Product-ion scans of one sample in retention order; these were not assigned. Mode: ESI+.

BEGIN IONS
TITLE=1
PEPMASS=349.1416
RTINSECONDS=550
349.142 100
347.303 2
347.179 2
347.143 3
339.108 2
333.079 1
332.167 2
331.152 3
331.129 2
318.185 3
311.186 2
308.180 3
307.089 2
304.231 2
293.137 2
291.835 1
285.094 2
281.237 4
279.082 2
277.219 3
259.201 2
257.195 2
254.995 1
239.076 2
236.114 3
189.132 2
185.132 3
184.093 1
179.139 2
161.035 3
157.103 2
133.031 3
123.082 3
116.051 1
109.067 2
108.081 2
END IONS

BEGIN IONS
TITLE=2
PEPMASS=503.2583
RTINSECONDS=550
503.260 100
501.338 51
501.227 5
495.274 4
483.711 4
481.213 4
435.198 4
422.231 4
383.175 7
373.662 5
373.145 6
365.159 10
364.151 27
351.154 6
348.157 6
347.149 15
345.237 5
335.247 5
329.143 12
317.178 6
297.101 5
261.221 5
229.141 10
223.129 4
223.067 6
153.061 5
131.090 5
122.097 4
120.998 4
109.099 6
89.060 6
85.026 5
END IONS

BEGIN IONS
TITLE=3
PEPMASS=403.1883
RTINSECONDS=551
403.190 82
401.284 3
401.125 5
373.091 7
372.082 2
371.113 2
368.369 2
359.108 2
357.954 3
352.128 3
337.128 8
336.131 11
335.123 100
334.118 37
333.677 2
319.094 4
292.196 2
279.059 4
269.043 2
253.141 2
248.070 2
243.183 4
230.208 2
219.064 8
211.092 3
211.014 3
201.168 2
171.139 3
165.022 2
164.964 2
155.001 3
153.165 2
143.086 2
130.949 2
119.082 2
95.084 2
END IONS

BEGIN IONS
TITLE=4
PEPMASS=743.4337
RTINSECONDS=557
743.434 100
741.929 1
741.435 2
740.929 1
740.496 1
740.429 2
581.381 1
520.297 4
519.291 9
467.212 1
466.211 2
465.209 9
335.258 2
335.194 1
299.115 1
281.173 1
281.107 1
263.096 1
247.134 1
243.083 1
207.138 1
147.113 1
133.098 1
127.037 1
89.059 1
END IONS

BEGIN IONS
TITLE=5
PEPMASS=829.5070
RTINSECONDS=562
829.508 100
827.481 2
826.499 1
759.420 1
667.431 1
607.261 1
553.296 1
552.289 3
551.283 11
521.305 1
520.293 3
519.291 8
507.398 1
487.768 1
487.261 1
476.213 1
385.185 1
351.179 1
335.259 1
333.204 4
317.178 1
315.161 1
313.273 1
303.189 1
301.088 1
275.197 1
245.134 1
244.086 1
243.083 2
241.067 1
227.130 1
213.049 1
185.045 1
150.090 1
145.045 1
125.094 2
END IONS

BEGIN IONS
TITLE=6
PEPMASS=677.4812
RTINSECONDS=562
677.482 100
675.478 2
675.444 2
674.273 3
627.457 2
625.447 3
613.375 2
607.436 3
585.369 2
533.356 2
528.388 2
527.370 3
515.395 2
513.357 2
500.823 2
496.765 2
487.264 4
461.242 2
433.293 2
389.227 13
373.237 3
349.141 3
333.243 4
333.203 16
317.209 5
317.181 3
315.197 2
285.127 2
277.221 2
275.202 2
259.204 2
241.195 2
133.100 2
119.084 2
117.071 2
109.098 3
END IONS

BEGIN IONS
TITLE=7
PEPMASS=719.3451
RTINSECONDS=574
717.553 2
717.357 3
624.281 10
623.280 41
622.277 100
622.196 3
621.272 6
591.257 3
563.267 3
550.255 6
549.251 17
548.254 3
537.249 2
533.225 3
518.205 2
505.231 2
504.221 2
503.210 3
491.238 3
483.103 2
477.227 6
476.219 6
475.211 21
474.215 3
459.212 4
458.372 2
448.221 7
447.221 8
446.219 2
433.202 2
418.178 3
390.191 2
388.169 2
237.139 3
148.995 2
147.076 2
END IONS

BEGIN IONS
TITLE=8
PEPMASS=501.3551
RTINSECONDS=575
501.357 100
499.364 10
499.345 8
499.257 6
458.371 6
429.444 7
398.116 4
387.203 4
386.186 4
382.277 4
370.196 4
367.177 6
365.162 7
365.057 5
350.673 4
348.129 4
345.240 6
336.252 5
331.165 4
331.101 5
321.061 5
314.269 6
267.126 5
229.194 5
219.062 12
215.141 4
199.033 5
193.113 4
175.074 4
170.994 6
156.135 5
147.963 4
97.103 5
91.039 6
85.025 5
77.041 6
END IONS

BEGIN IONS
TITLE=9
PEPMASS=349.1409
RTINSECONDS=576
349.144 100
347.269 3
347.240 3
343.233 4
333.235 8
331.195 5
329.131 3
312.180 5
294.211 3
293.223 6
290.157 5
287.115 4
286.164 4
273.177 6
269.116 8
266.124 3
263.205 6
257.192 5
254.150 5
251.097 7
247.124 4
243.093 5
229.112 7
227.064 3
225.060 5
221.082 6
214.042 7
209.128 4
198.057 7
159.118 10
131.086 4
131.001 5
107.084 4
105.070 4
96.084 4
85.065 4
END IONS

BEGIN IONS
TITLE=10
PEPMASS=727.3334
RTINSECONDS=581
727.335 100
725.486 19
710.507 8
710.327 15
709.330 34
681.295 16
665.310 12
664.288 32
663.280 83
616.231 9
607.258 21
591.260 10
590.249 14
589.233 23
588.240 13
580.229 17
579.219 12
578.234 9
561.225 11
546.218 9
545.208 28
544.210 47
534.230 12
533.211 13
519.196 10
516.159 9
515.209 22
515.166 10
489.217 10
487.214 15
472.183 10
462.200 9
461.218 11
460.223 9
459.228 11
303.171 8
END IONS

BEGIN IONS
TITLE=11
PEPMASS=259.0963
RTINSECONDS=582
259.097 100
245.079 1
244.073 3
243.066 4
241.088 1
231.102 1
231.066 1
230.052 3
229.084 1
229.048 17
228.077 1
227.067 5
218.053 1
217.089 1
217.050 3
216.080 1
215.069 1
215.032 1
214.056 1
213.056 2
205.049 6
203.033 1
202.056 1
202.025 1
201.054 4
199.072 1
190.058 1
189.054 5
184.051 1
177.054 1
173.058 1
171.078 1
161.057 1
158.036 1
157.065 1
147.047 1
END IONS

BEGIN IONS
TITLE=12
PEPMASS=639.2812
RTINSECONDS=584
639.280 100
637.419 7
637.299 17
623.435 9
622.281 14
581.352 9
566.245 11
565.239 27
547.225 7
539.265 11
538.256 14
523.267 6
521.251 16
519.203 8
506.226 6
503.236 10
494.263 11
493.257 9
479.252 6
478.229 6
477.224 7
476.219 12
473.191 7
466.241 9
465.225 20
462.231 7
459.212 6
453.252 6
452.221 18
451.208 13
450.199 7
433.238 6
421.239 8
419.144 6
418.174 6
405.199 6
END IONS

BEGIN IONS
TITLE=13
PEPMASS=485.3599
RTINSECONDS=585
485.360 100
483.375 4
483.325 2
483.269 1
482.356 2
465.347 1
455.346 1
419.169 1
418.146 1
390.179 1
373.191 1
352.900 1
334.115 1
308.145 2
299.201 1
296.055 1
273.097 1
259.098 1
253.101 1
251.167 1
251.090 1
241.181 1
224.104 1
209.077 1
207.177 1
187.042 1
165.086 1
156.983 1
153.980 1
145.101 1
130.051 1
109.099 1
109.070 1
97.104 1
81.068 1
81.032 1
END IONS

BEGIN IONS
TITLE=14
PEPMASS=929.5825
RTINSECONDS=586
750.513 5
749.519 11
669.462 6
652.446 7
651.447 21
605.480 7
588.461 5
587.467 12
509.413 6
508.407 34
507.405 100
493.289 3
414.223 4
413.217 25
383.281 3
349.239 5
340.190 5
339.181 15
314.278 15
313.274 55
275.199 6
269.174 9
257.189 4
239.235 5
239.181 3
195.136 4
173.044 11
159.118 5
149.131 5
145.100 5
135.116 4
133.100 4
129.055 6
127.039 4
123.117 4
81.032 7
END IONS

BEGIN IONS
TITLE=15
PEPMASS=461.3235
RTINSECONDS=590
461.322 100
459.809 10
459.376 6
459.345 6
459.304 8
459.249 4
444.416 5
423.354 10
415.283 9
349.267 4
337.272 5
333.121 4
325.098 7
301.072 4
299.099 5
285.266 5
263.239 5
263.211 6
233.237 6
227.178 5
211.093 4
208.107 4
185.078 4
178.909 4
169.127 5
165.089 4
153.009 5
151.142 5
139.071 4
126.062 4
125.096 4
124.082 5
121.101 9
117.072 5
95.085 5
92.059 4
END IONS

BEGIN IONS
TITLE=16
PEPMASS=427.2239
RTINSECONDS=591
427.225 100
425.305 3
425.210 6
425.128 3
424.750 3
420.164 4
417.201 4
412.381 7
396.255 4
392.330 3
372.213 4
288.998 3
286.079 4
284.117 4
271.057 4
259.192 4
230.199 3
215.174 3
210.902 4
207.131 4
205.190 9
191.185 4
191.107 4
189.166 4
179.105 4
175.122 3
166.092 4
165.093 7
153.143 3
149.120 4
131.079 3
123.114 6
119.085 10
110.102 4
107.090 4
105.075 3
END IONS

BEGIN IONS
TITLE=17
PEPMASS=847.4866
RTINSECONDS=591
829.479 8
807.990 9
621.477 9
621.266 12
605.478 6
604.473 26
603.464 40
599.090 6
585.453 18
577.333 8
523.401 7
447.203 6
366.248 7
365.230 21
347.220 12
315.274 10
314.276 12
313.272 42
292.194 9
291.196 100
274.184 8
273.184 47
217.157 17
213.051 6
211.128 6
201.130 7
177.128 7
173.133 8
147.115 7
147.047 6
135.081 7
133.098 6
133.066 7
113.059 9
109.064 18
95.048 14
END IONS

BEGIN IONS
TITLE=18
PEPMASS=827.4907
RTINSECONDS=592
827.490 100
825.541 3
825.484 2
824.433 1
823.519 5
757.519 1
731.438 1
587.469 1
552.297 1
551.284 2
550.285 2
549.266 6
521.304 2
520.292 8
519.291 14
506.278 1
501.352 2
498.312 2
449.247 1
445.302 1
349.231 1
336.263 1
335.255 3
335.218 1
331.191 5
329.173 1
315.112 1
313.268 3
303.193 1
301.098 1
292.196 1
291.196 1
244.076 1
243.088 2
173.151 1
159.114 2
END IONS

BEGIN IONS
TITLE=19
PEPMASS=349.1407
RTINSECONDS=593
349.142 100
347.258 71
347.015 4
335.255 3
331.855 3
331.328 4
317.101 3
316.125 4
311.132 4
301.126 4
300.107 4
293.243 2
291.120 3
290.103 5
289.087 3
277.096 5
271.089 6
264.103 7
245.123 3
243.207 3
200.125 6
190.077 3
189.079 2
189.048 3
179.142 4
149.131 4
143.039 3
138.110 4
135.078 3
123.081 5
121.068 4
91.052 5
90.975 5
END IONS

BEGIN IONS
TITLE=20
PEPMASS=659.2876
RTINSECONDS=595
659.289 100
657.427 3
657.305 4
657.273 5
656.321 2
656.285 2
639.300 2
637.287 3
613.306 5
584.260 3
581.274 2
545.400 2
531.399 3
527.271 2
497.255 3
492.263 2
479.245 3
464.389 2
464.233 2
454.228 2
447.296 2
438.348 3
436.315 4
435.214 3
422.857 2
413.849 4
331.218 3
313.207 3
291.189 3
269.170 2
230.139 2
174.135 2
163.123 2
135.115 2
119.086 3
111.046 3
END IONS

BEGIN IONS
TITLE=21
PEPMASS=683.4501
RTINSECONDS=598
683.448 100
681.436 31
681.359 3
681.294 2
681.233 2
680.420 7
593.347 2
562.401 2
549.248 2
521.413 2
484.170 2
441.113 2
424.232 2
422.349 2
406.228 4
405.228 2
391.243 2
389.231 4
373.231 2
351.203 2
350.195 3
349.197 11
335.254 2
334.198 2
333.201 11
331.189 2
330.223 2
327.285 2
315.187 3
307.151 2
267.129 2
263.118 2
234.081 2
217.122 2
159.117 4
133.099 2
END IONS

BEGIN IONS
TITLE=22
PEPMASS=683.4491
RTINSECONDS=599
683.450 100
681.434 57
681.301 3
680.502 2
680.427 18
679.419 3
626.469 3
593.225 2
589.254 2
569.372 2
568.736 2
557.392 1
509.244 2
460.229 2
459.185 2
429.234 1
405.222 6
389.225 3
371.235 2
363.161 1
350.201 5
349.202 8
335.247 2
335.214 3
334.213 2
333.206 6
332.200 2
331.190 2
317.212 5
297.125 2
259.089 1
192.962 2
183.777 2
177.108 1
151.148 2
81.068 3
END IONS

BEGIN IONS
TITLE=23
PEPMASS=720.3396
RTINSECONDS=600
720.339 100
663.330 13
662.331 34
661.326 89
660.315 4
647.296 6
646.300 11
633.315 5
632.311 7
618.271 5
605.294 3
590.268 5
563.263 4
562.263 3
561.268 9
560.265 19
549.245 4
548.255 3
546.206 3
545.240 15
533.269 4
532.258 5
530.228 3
518.250 7
517.242 13
516.247 5
503.219 4
502.228 6
475.203 3
474.194 4
462.221 3
460.210 7
447.213 3
446.198 9
432.191 3
235.125 3
END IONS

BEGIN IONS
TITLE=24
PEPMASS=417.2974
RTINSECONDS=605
417.298 100
406.172 1
400.289 4
399.287 20
389.097 1
383.324 1
379.306 1
361.186 1
334.251 1
328.059 1
315.103 1
299.902 1
267.056 2
259.210 2
259.098 1
258.075 1
257.100 1
255.124 1
236.103 1
235.078 1
221.088 1
219.138 1
209.078 1
209.004 1
199.146 1
187.105 1
186.134 1
184.070 1
183.035 1
182.016 1
181.056 1
165.052 1
151.119 1
137.135 1
129.124 1
111.042 1
END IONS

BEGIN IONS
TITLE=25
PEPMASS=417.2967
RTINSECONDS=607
417.300 100
406.750 8
402.350 5
401.260 6
400.286 14
397.296 5
379.261 5
368.332 6
351.183 5
337.166 5
331.163 5
331.035 8
325.154 5
322.129 6
276.128 8
275.210 7
269.117 5
257.249 8
247.247 8
238.916 6
237.145 13
236.121 8
195.135 7
193.117 6
191.106 12
189.165 6
163.072 6
157.014 7
153.020 7
151.075 5
137.056 5
135.117 5
123.113 6
119.082 6
99.115 8
81.071 5
END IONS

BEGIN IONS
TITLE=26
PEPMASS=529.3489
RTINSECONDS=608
529.351 100
527.293 4
527.252 3
526.836 3
526.331 3
516.244 4
493.392 2
447.220 2
435.182 3
425.225 2
420.217 3
405.294 3
401.294 2
369.271 2
327.209 2
323.244 2
297.109 3
296.117 4
287.178 2
286.100 4
281.073 2
251.126 6
247.104 2
229.146 2
216.185 3
195.100 4
163.109 4
157.110 3
149.129 3
137.134 3
134.105 3
133.085 2
123.042 2
113.063 2
109.103 7
86.103 2
END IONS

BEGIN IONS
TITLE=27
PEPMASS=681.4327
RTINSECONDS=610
681.428 100
679.418 18
664.439 4
663.421 14
641.338 4
641.295 7
636.283 9
635.285 13
610.302 4
607.294 4
576.262 4
575.265 10
512.277 6
495.227 5
487.210 4
483.224 4
476.211 4
438.254 5
431.177 5
405.226 9
387.213 5
379.187 4
369.202 7
353.250 4
351.212 8
349.192 15
335.262 5
331.187 18
317.219 6
313.175 8
211.037 4
161.093 6
114.028 4
111.117 6
111.085 4
83.050 4
END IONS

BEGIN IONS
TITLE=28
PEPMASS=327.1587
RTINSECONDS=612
327.160 100
298.112 2
297.111 15
286.101 1
285.110 13
281.122 1
280.112 2
273.107 2
272.106 2
271.097 14
269.114 2
260.096 2
259.098 5
255.064 2
253.088 4
243.101 2
241.090 1
241.047 9
240.073 2
239.070 15
229.056 3
227.067 3
225.094 3
225.054 1
217.046 1
215.065 1
213.051 2
211.074 4
203.033 2
191.035 2
185.058 3
183.075 3
182.073 1
169.066 1
161.058 1
154.078 2
END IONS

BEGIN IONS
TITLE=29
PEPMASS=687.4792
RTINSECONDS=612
687.482 100
685.468 58
685.335 6
685.289 10
684.455 53
683.445 7
643.253 6
641.288 22
641.235 10
615.258 9
613.237 7
599.286 8
554.279 6
512.276 6
507.401 21
460.257 7
423.213 6
408.240 6
407.233 20
390.183 5
351.211 16
350.195 8
349.204 9
334.211 5
317.212 6
313.271 17
311.147 5
269.174 17
239.239 9
165.088 5
163.149 5
159.118 7
139.078 5
137.054 6
121.101 5
93.067 6
END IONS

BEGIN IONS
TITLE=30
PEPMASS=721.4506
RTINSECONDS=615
721.449 100
719.527 23
719.473 9
662.485 3
644.660 1
605.288 3
594.467 2
593.458 7
557.442 2
541.370 3
498.316 2
497.310 6
466.214 3
465.206 8
454.340 2
415.230 1
359.189 2
353.258 2
341.307 4
323.225 2
319.214 2
313.271 3
312.252 1
303.178 1
269.108 2
247.121 2
243.080 1
240.231 1
215.177 2
212.101 1
208.142 1
161.132 2
148.998 5
119.083 2
95.084 2
85.096 1
END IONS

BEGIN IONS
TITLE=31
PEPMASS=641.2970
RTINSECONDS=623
641.297 100
639.416 5
639.369 4
639.310 14
638.300 32
625.450 4
601.292 5
600.287 13
599.288 64
598.283 18
597.307 6
596.336 4
595.332 4
555.298 11
540.256 4
525.250 4
512.270 7
511.268 9
504.247 4
497.220 4
483.235 5
481.222 4
477.226 4
469.224 6
451.211 4
440.219 6
438.206 4
425.193 6
423.216 5
367.185 5
365.173 4
335.253 5
313.308 3
234.113 4
225.137 4
177.107 4
END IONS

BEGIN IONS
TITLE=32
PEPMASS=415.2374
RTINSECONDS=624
413.348 26
413.293 29
406.738 24
406.236 100
395.379 12
336.187 24
335.186 17
335.149 15
334.180 11
317.180 92
315.165 17
279.019 11
277.209 11
277.145 12
274.270 12
272.157 15
261.216 13
259.200 12
255.119 15
247.096 13
243.066 12
241.048 12
231.206 17
213.057 12
203.057 11
201.062 13
199.023 12
189.086 11
163.155 12
144.007 14
121.098 22
118.077 12
95.082 28
91.040 12
81.067 11
79.051 12
END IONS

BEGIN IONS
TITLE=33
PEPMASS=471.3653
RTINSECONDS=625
471.365 100
469.333 9
468.372 3
468.231 4
454.376 5
441.685 6
431.317 4
411.327 4
401.178 4
386.150 4
346.687 4
333.314 4
331.223 4
319.227 4
307.257 4
271.117 4
270.065 3
234.131 3
229.074 5
217.198 4
215.180 3
193.091 3
187.149 4
187.035 7
183.044 5
180.146 5
171.030 5
169.119 4
157.082 4
124.118 3
121.100 4
115.056 4
111.115 11
109.099 5
83.084 3
81.071 4
END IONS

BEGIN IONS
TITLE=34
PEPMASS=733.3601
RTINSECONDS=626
731.477 4
639.284 4
638.300 15
637.295 45
636.295 100
635.281 10
621.279 5
610.447 4
609.456 8
605.470 4
604.272 6
577.280 11
576.267 12
575.261 5
550.292 3
536.240 15
535.234 30
503.203 5
493.393 5
476.214 17
475.212 27
448.219 4
447.229 5
447.213 6
433.198 5
432.195 5
417.164 5
414.154 5
403.202 4
390.177 4
375.154 3
341.296 5
313.275 8
277.178 4
251.070 4
149.130 4
END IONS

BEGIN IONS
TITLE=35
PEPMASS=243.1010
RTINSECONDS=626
243.103 100
230.094 9
229.084 10
227.088 7
220.867 12
215.071 20
213.047 8
212.019 9
211.072 13
203.028 7
202.020 18
201.086 10
201.050 44
200.044 11
197.093 7
190.058 34
189.055 82
189.019 13
188.045 10
187.073 17
187.036 20
185.060 11
178.061 10
177.055 8
176.044 6
175.029 30
173.088 8
173.056 16
171.071 7
167.072 11
161.060 10
159.048 12
155.081 15
131.047 15
131.001 7
117.067 12
END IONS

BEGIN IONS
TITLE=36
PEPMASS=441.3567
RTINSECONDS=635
441.356 100
439.390 1
439.359 1
439.316 1
439.248 20
425.391 1
425.346 1
424.427 1
423.367 1
379.217 1
271.250 1
259.236 1
245.228 1
243.205 1
237.182 1
231.209 1
229.196 1
223.172 1
219.170 1
203.181 2
201.161 1
191.178 1
189.164 1
181.120 1
181.081 1
177.162 1
164.151 1
161.129 1
147.116 1
135.114 1
133.101 1
123.116 1
123.047 1
121.098 1
107.084 1
97.100 1
END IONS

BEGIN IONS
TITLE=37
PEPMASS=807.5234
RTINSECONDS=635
807.523 100
805.528 4
805.407 3
803.511 4
770.510 3
766.659 2
649.437 2
609.444 3
587.469 4
552.298 4
551.278 9
547.432 3
534.283 2
531.182 4
519.300 10
498.318 2
497.315 10
467.365 2
426.141 3
381.196 2
353.305 3
349.233 2
335.250 3
315.194 3
302.094 2
289.181 3
271.064 3
267.159 4
227.129 4
183.041 2
169.099 2
167.945 2
135.116 3
133.101 3
125.100 2
109.099 3
END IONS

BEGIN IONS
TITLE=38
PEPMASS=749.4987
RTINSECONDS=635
747.496 7
651.312 9
650.308 24
609.455 10
606.478 5
605.480 20
589.467 6
588.471 18
587.469 49
576.271 3
549.245 8
508.411 7
507.408 16
476.218 4
475.211 10
469.379 4
468.377 27
467.373 100
349.250 4
313.274 14
275.200 7
257.190 6
239.240 3
185.104 3
183.042 9
159.115 7
145.101 3
135.117 5
121.101 5
119.086 4
109.100 13
107.084 5
97.103 3
95.087 3
85.102 3
81.068 3
END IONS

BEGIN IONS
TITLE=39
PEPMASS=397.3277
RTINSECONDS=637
397.330 100
395.361 3
395.203 4
378.755 2
369.711 2
341.057 2
335.184 2
329.279 2
269.231 4
261.236 2
244.065 2
237.168 2
237.113 2
228.012 2
213.052 4
209.081 2
199.133 2
193.078 2
184.055 3
177.121 2
159.116 3
158.100 2
155.183 3
153.088 2
149.086 3
143.063 2
135.117 3
125.134 2
123.039 4
121.064 2
111.077 2
99.081 4
87.045 2
81.069 4
79.052 2
79.008 2
END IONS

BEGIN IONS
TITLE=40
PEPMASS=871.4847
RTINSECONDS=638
871.489 82
869.603 45
869.473 18
868.573 16
867.558 22
855.483 20
854.475 20
853.477 71
837.603 14
836.580 19
835.469 36
774.411 23
773.406 36
760.420 16
759.403 17
687.530 15
647.485 18
646.467 21
645.468 43
643.456 17
635.280 18
628.480 19
628.457 14
627.460 100
609.452 47
547.395 41
389.222 16
371.218 17
353.272 35
315.190 36
283.207 15
269.175 17
262.250 19
245.226 14
235.134 17
187.038 18
END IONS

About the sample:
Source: Citrus sinensis
Acquired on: maXis 4G
Preparation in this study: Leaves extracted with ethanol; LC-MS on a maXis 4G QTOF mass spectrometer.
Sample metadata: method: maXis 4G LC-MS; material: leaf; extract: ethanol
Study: UCR citrus survivor study orchard samples 2018
Accession: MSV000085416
